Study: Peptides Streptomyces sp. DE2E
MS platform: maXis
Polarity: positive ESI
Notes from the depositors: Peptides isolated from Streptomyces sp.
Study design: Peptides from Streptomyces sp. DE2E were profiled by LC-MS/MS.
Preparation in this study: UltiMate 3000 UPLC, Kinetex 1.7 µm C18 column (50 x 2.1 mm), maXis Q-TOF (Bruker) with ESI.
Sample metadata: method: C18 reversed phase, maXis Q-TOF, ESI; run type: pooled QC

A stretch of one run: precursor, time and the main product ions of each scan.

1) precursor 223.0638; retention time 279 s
119.004/19
166.988/17
169.032/41
170.040/18
171.021/22
191.006/71
192.003/19
198.991/19
207.035/100
208.033/35
209.010/67
209.041/17
210.019/24
214.983/27

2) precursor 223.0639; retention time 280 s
95.078/25
95.093/22
119.049/26
119.090/32
141.070/22
166.981/28
169.035/58
189.023/22
191.003/33
198.965/24
207.032/100
208.032/32
209.014/85
216.981/21

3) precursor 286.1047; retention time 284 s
133.104/4
149.107/4
168.071/4
184.093/4
184.116/5
185.110/6
206.032/3
212.106/20
267.965/4
268.097/100
269.104/22
286.107/36

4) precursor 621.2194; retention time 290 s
322.103/100
323.108/22
351.961/3
393.968/7
413.979/5
415.968/5
455.989/7
475.992/7
477.988/14
540.006/39
541.008/4
558.017/11

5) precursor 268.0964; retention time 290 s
128.068/3
132.926/3
168.073/4
184.114/83
184.820/3
185.119/8
186.121/4
193.049/3
196.108/5
212.107/74
213.110/18
241.111/4
247.085/3
268.099/100

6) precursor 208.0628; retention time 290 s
104.063/37
106.957/32
114.092/37
140.036/31
145.855/31
148.103/43
154.055/29
163.120/29
166.076/37
184.114/100

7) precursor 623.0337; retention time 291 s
289.943/9
322.110/8
331.954/15
351.958/9
393.971/26
413.975/13
415.974/17
455.984/20
475.993/21
477.990/42
540.007/98
541.008/13
558.018/39
623.033/100

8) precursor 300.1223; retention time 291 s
124.108/3
184.117/6
212.108/14
268.034/4
268.099/100
269.095/19
272.083/4
286.063/6
286.108/27
287.114/7
288.107/3

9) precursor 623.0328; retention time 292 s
289.941/8
331.957/12
351.960/8
353.956/8
393.968/25
413.980/15
415.970/17
455.991/20
475.992/29
477.990/40
540.007/100
541.006/12
558.015/34
623.032/83

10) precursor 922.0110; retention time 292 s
116.922/1
134.918/1
158.923/1
196.864/1
301.132/1
338.139/1
521.881/1
641.675/1
644.015/1
677.944/2
677.985/2
678.965/1
789.987/3
922.015/100

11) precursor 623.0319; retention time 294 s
289.946/8
331.952/15
351.961/8
393.970/26
413.978/14
415.971/14
455.987/16
457.980/6
475.995/18
477.991/39
540.005/100
541.009/16
558.015/33
623.028/82

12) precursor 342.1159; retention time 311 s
256.093/4
268.046/6
268.097/100
269.101/18
286.109/28
287.101/6
294.100/3
329.028/4
334.098/4
